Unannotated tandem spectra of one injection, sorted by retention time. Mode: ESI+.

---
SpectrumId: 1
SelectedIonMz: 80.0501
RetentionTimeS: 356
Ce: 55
mzs: [51.024, 53.003, 53.039, 54.043, 61.011, 63.999, 65.039, 66.047, 77.039, 80.050]
intensities: [2, 1, 17, 1, 1, 3, 1, 1, 1, 100]

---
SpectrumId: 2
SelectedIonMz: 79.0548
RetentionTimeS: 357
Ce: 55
mzs: [50.016, 51.024, 53.039, 54.043, 55.019, 61.011, 62.019, 63.999, 77.039, 79.055]
intensities: [1, 4, 36, 1, 1, 4, 1, 13, 5, 100]

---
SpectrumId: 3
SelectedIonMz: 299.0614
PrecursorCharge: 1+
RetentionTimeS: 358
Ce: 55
mzs: [73.048, 91.058, 226.043, 266.998, 267.999, 268.997, 283.030, 284.030, 285.031, 299.060]
intensities: [58, 100, 12, 48, 57, 57, 44, 44, 48, 31]

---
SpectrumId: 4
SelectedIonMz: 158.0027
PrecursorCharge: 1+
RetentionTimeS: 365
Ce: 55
mzs: [53.039, 55.935, 57.071, 72.045, 78.998, 95.049, 97.008, 106.992, 120.024, 125.003]
intensities: [5, 6, 3, 4, 16, 6, 100, 15, 5, 43]

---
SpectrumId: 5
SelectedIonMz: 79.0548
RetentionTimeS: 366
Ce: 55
mzs: [50.016, 51.024, 53.039, 55.019, 61.011, 62.019, 63.999, 72.938, 77.039, 79.055]
intensities: [1, 5, 36, 2, 5, 1, 15, 1, 5, 100]

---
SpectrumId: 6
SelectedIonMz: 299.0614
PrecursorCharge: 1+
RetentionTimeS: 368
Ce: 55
mzs: [73.047, 91.058, 266.999, 267.999, 268.997, 283.028, 284.030, 285.028, 287.007, 299.062]
intensities: [43, 100, 51, 46, 50, 31, 42, 37, 7, 19]

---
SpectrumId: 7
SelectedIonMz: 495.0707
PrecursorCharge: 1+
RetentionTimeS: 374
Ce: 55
mzs: [74.024, 76.022, 105.978, 122.027, 151.983, 178.077, 179.085, 180.089]
intensities: [14, 4, 3, 3, 2, 51, 100, 8]

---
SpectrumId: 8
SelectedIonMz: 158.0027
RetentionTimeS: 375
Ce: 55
mzs: [53.039, 55.935, 57.071, 72.045, 78.998, 95.050, 97.008, 106.992, 120.024, 125.003]
intensities: [5, 7, 4, 4, 15, 7, 100, 15, 6, 44]

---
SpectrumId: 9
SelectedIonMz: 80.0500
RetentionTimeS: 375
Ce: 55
mzs: [51.024, 53.003, 53.039, 54.043, 61.011, 63.999, 65.039, 66.047, 77.039, 80.050]
intensities: [1, 1, 15, 1, 1, 3, 1, 1, 1, 100]

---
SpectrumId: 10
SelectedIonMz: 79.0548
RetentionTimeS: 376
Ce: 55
mzs: [50.016, 51.024, 53.039, 54.043, 55.019, 61.011, 62.019, 63.999, 77.039, 79.055]
intensities: [1, 5, 35, 1, 2, 5, 1, 16, 5, 100]

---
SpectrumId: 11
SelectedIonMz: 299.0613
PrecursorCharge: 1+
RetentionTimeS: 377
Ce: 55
mzs: [73.048, 91.058, 225.043, 226.042, 266.998, 267.999, 268.997, 283.031, 284.031, 285.027]
intensities: [35, 100, 9, 9, 33, 44, 59, 34, 30, 43]

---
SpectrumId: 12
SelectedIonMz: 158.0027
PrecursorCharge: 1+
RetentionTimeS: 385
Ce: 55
mzs: [53.040, 55.935, 57.071, 72.045, 78.998, 95.049, 97.008, 106.992, 120.024, 125.002]
intensities: [6, 7, 4, 4, 15, 7, 100, 14, 5, 44]

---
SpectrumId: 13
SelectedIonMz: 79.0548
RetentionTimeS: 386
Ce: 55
mzs: [50.016, 51.024, 53.039, 54.043, 55.019, 61.011, 62.019, 63.998, 77.039, 79.055]
intensities: [1, 4, 36, 1, 1, 4, 1, 13, 4, 100]

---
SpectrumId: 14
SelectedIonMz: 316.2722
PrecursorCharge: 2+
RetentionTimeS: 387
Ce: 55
mzs: [55.055, 56.050, 57.071, 74.061, 75.064, 83.086, 100.076, 209.151, 235.166, 275.197]
intensities: [3, 8, 6, 100, 3, 2, 2, 15, 13, 4]

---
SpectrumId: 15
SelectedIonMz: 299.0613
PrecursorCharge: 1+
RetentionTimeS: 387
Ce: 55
mzs: [73.047, 91.058, 225.043, 266.999, 267.998, 268.996, 283.030, 284.030, 285.027, 299.061]
intensities: [52, 100, 13, 65, 61, 77, 49, 43, 46, 30]

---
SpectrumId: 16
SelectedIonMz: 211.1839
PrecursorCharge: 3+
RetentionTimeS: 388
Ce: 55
mzs: [55.055, 56.050, 57.071, 58.961, 67.055, 74.061, 81.070, 123.117, 209.150, 235.166]
intensities: [8, 12, 45, 5, 7, 100, 17, 7, 13, 11]

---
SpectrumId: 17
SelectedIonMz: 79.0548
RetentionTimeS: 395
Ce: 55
mzs: [51.024, 53.039, 54.043, 55.019, 61.011, 62.019, 63.999, 77.039, 79.055]
intensities: [4, 32, 1, 2, 4, 1, 14, 5, 100]

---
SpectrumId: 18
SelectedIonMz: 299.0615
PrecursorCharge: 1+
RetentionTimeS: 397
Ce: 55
mzs: [73.048, 91.058, 225.043, 266.999, 267.999, 268.997, 283.030, 284.031, 285.027, 299.062]
intensities: [45, 100, 9, 37, 50, 53, 42, 33, 42, 26]

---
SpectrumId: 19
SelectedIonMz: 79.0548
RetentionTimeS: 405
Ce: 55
mzs: [51.024, 53.039, 54.043, 55.019, 61.011, 62.019, 63.999, 77.039, 79.055]
intensities: [4, 34, 1, 2, 5, 1, 13, 4, 100]

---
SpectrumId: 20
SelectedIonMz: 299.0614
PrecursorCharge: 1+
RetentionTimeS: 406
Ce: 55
mzs: [73.047, 91.058, 225.042, 266.998, 267.999, 268.997, 283.029, 284.031, 285.028, 299.060]
intensities: [35, 100, 23, 32, 40, 52, 28, 28, 28, 19]

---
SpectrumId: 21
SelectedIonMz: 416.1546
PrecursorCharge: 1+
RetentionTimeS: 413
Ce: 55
mzs: [73.029]
intensities: [100]

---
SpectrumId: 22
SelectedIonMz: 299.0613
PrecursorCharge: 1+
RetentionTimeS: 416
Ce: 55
mzs: [73.048, 91.058, 225.043, 266.999, 268.000, 268.997, 283.030, 284.030, 285.027, 299.062]
intensities: [31, 100, 13, 35, 57, 52, 26, 50, 40, 15]

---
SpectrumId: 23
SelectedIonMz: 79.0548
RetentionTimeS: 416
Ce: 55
mzs: [50.016, 51.024, 53.039, 54.043, 55.019, 61.011, 62.019, 63.999, 77.039, 79.055]
intensities: [1, 4, 36, 1, 2, 4, 1, 13, 5, 100]

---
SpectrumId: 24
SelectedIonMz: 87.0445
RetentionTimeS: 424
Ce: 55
mzs: [55.019, 58.066, 59.050, 60.045, 69.071, 70.066, 87.045]
intensities: [1, 1, 2, 1, 9, 2, 100]

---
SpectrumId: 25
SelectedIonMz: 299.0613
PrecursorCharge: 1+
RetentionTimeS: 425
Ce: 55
mzs: [73.048, 91.058, 179.085, 266.998, 267.999, 268.996, 283.029, 284.030, 285.028, 299.061]
intensities: [45, 100, 12, 46, 63, 72, 28, 37, 49, 24]

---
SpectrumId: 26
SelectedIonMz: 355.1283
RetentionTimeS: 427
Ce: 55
mzs: [72.045, 73.047, 81.071, 91.058, 100.040, 178.078, 179.085, 180.089, 268.979, 285.010]
intensities: [48, 9, 6, 39, 100, 31, 58, 5, 8, 8]

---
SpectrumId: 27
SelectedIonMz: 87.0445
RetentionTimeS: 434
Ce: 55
mzs: [55.019, 59.050, 69.071, 70.066, 87.045]
intensities: [1, 1, 8, 1, 100]

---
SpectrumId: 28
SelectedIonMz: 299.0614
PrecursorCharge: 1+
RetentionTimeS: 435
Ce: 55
mzs: [73.047, 91.058, 227.041, 266.999, 267.998, 268.997, 283.030, 284.032, 285.028, 299.061]
intensities: [51, 100, 12, 27, 57, 59, 31, 32, 48, 19]

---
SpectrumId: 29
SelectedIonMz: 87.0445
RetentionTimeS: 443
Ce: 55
mzs: [53.003, 55.019, 58.066, 59.050, 69.071, 70.066, 72.999, 87.045]
intensities: [1, 1, 2, 2, 14, 2, 1, 100]

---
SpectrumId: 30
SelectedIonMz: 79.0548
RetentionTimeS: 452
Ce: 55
mzs: [50.016, 51.024, 53.039, 54.043, 55.019, 61.011, 62.019, 63.999, 77.039, 79.055]
intensities: [1, 4, 35, 1, 1, 4, 1, 14, 4, 100]

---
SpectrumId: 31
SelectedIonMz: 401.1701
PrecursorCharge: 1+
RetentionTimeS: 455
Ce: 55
mzs: [57.079, 178.078, 179.085, 389.055]
intensities: [6, 13, 100, 9]

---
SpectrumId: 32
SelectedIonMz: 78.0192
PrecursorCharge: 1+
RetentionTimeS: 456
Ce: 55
mzs: [51.024, 53.039, 55.019, 61.012, 62.019, 62.337, 63.999, 70.354, 71.408, 78.019]
intensities: [18, 100, 5, 11, 3, 2, 42, 2, 2, 31]

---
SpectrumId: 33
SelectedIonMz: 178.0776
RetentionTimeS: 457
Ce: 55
mzs: [55.019, 73.029, 78.019, 101.024, 178.078]
intensities: [2, 3, 1, 2, 100]

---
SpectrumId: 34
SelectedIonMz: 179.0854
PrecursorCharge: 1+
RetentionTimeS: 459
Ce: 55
mzs: [177.069, 179.085]
intensities: [2, 100]

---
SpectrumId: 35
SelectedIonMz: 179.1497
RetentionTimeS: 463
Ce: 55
mzs: [176.062, 177.070]
intensities: [29, 100]

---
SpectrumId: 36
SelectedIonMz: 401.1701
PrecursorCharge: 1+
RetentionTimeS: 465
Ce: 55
mzs: [146.914, 153.804, 174.787, 179.085, 221.125, 246.245]
intensities: [16, 16, 18, 100, 20, 21]

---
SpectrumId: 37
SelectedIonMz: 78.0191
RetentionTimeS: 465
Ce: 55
mzs: [51.024, 53.039, 56.617, 63.998, 66.819, 74.811, 78.019]
intensities: [15, 100, 8, 33, 8, 7, 42]

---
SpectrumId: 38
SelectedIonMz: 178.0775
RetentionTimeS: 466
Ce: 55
mzs: [55.019, 73.029, 78.019, 101.024, 178.078]
intensities: [1, 2, 1, 2, 100]

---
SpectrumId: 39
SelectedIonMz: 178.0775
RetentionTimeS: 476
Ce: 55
mzs: [176.062, 178.077]
intensities: [1, 100]

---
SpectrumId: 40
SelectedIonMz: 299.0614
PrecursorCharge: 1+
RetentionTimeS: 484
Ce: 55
mzs: [73.048, 91.058, 178.077, 179.085, 266.999, 267.999, 268.997, 282.279, 284.030, 285.027]
intensities: [40, 100, 50, 67, 39, 57, 47, 58, 39, 43]

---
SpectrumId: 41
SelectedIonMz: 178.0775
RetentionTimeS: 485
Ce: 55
mzs: [177.070, 178.045, 178.052, 178.077, 178.110]
intensities: [2, 1, 1, 100, 1]

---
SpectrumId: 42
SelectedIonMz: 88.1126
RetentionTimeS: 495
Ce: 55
mzs: [57.034, 61.029, 69.071, 70.066, 72.045, 88.113]
intensities: [2, 100, 4, 3, 6, 17]

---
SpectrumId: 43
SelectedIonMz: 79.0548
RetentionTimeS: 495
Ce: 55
mzs: [50.016, 51.024, 53.039, 55.019, 61.011, 62.019, 63.999, 77.039, 79.055]
intensities: [1, 4, 32, 1, 4, 1, 14, 6, 100]

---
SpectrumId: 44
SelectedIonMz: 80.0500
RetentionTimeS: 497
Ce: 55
mzs: [51.024, 53.003, 53.039, 54.043, 61.011, 63.998, 65.039, 66.047, 77.039, 80.050]
intensities: [1, 1, 14, 1, 1, 3, 1, 1, 1, 100]

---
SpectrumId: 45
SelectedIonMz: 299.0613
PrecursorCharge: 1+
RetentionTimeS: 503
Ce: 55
mzs: [57.071, 73.047, 91.058, 266.999, 267.999, 268.997, 283.030, 284.032, 285.029, 299.060]
intensities: [21, 43, 100, 49, 56, 61, 33, 39, 41, 36]

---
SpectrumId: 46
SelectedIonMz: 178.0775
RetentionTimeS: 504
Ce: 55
mzs: [149.023, 176.062, 178.078]
intensities: [1, 1, 100]

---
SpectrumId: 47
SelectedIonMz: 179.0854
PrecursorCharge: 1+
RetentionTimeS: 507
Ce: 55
mzs: [177.070, 179.085]
intensities: [2, 100]

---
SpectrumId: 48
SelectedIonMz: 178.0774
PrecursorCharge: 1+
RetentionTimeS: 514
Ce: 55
mzs: [176.062, 178.078]
intensities: [1, 100]

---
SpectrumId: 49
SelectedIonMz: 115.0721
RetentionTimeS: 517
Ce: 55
mzs: [55.019, 56.022, 87.045]
intensities: [100, 3, 49]

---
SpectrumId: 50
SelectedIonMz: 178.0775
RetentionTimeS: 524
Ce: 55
mzs: [152.061, 178.078]
intensities: [1, 100]

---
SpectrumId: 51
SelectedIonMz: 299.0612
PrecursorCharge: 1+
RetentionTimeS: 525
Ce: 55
mzs: [73.048, 91.058, 227.040, 266.999, 267.998, 268.997, 283.029, 284.031, 285.028, 299.061]
intensities: [36, 100, 12, 46, 45, 72, 44, 39, 36, 14]

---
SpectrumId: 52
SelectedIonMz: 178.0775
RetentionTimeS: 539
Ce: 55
mzs: [176.062, 178.077]
intensities: [1, 100]

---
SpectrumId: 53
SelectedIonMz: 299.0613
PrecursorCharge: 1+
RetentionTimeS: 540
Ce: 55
mzs: [73.048, 91.058, 93.055, 267.000, 267.998, 268.996, 283.030, 284.030, 285.028, 299.061]
intensities: [47, 100, 17, 48, 50, 73, 38, 47, 63, 17]

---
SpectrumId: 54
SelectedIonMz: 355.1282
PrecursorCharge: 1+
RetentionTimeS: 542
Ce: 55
mzs: [73.047, 91.058, 116.034, 178.077, 179.085, 180.089, 268.978]
intensities: [3, 10, 3, 38, 100, 9, 3]

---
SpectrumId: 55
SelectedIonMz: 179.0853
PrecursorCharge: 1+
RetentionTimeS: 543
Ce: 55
mzs: [177.069, 179.085]
intensities: [2, 100]

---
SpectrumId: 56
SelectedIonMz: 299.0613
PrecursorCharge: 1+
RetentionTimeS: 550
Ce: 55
mzs: [73.048, 91.058, 92.057, 266.998, 267.999, 268.997, 283.030, 284.031, 285.028, 299.062]
intensities: [32, 100, 20, 41, 66, 69, 33, 33, 41, 10]

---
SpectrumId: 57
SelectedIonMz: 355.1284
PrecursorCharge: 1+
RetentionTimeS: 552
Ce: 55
mzs: [91.058, 116.034, 178.078, 179.085, 180.089]
intensities: [5, 4, 43, 100, 10]

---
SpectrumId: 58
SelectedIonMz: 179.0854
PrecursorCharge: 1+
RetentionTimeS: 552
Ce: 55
mzs: [177.069, 179.085]
intensities: [2, 100]

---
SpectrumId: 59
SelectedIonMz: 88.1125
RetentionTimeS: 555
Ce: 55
mzs: [57.034, 61.029, 69.071, 70.066, 71.050, 72.045, 88.113]
intensities: [2, 100, 4, 4, 2, 6, 22]

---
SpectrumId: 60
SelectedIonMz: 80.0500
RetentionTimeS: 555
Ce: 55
mzs: [51.024, 53.003, 53.039, 54.043, 61.011, 63.999, 65.039, 77.039, 80.050]
intensities: [1, 1, 11, 1, 1, 2, 1, 1, 100]

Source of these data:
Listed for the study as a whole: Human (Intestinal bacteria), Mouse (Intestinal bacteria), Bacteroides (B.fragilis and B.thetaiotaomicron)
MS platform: Thermo Q-Exactive HF
Preparation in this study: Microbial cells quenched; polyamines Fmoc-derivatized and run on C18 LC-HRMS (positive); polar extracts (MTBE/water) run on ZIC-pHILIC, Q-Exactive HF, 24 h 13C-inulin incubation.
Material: microbial cells
Time: 24 h
Method: Fmoc-derivatization-LC-HRMS
Treatment: 13C-labelled inulin tracer
Sample: sample source: Human feces
Title: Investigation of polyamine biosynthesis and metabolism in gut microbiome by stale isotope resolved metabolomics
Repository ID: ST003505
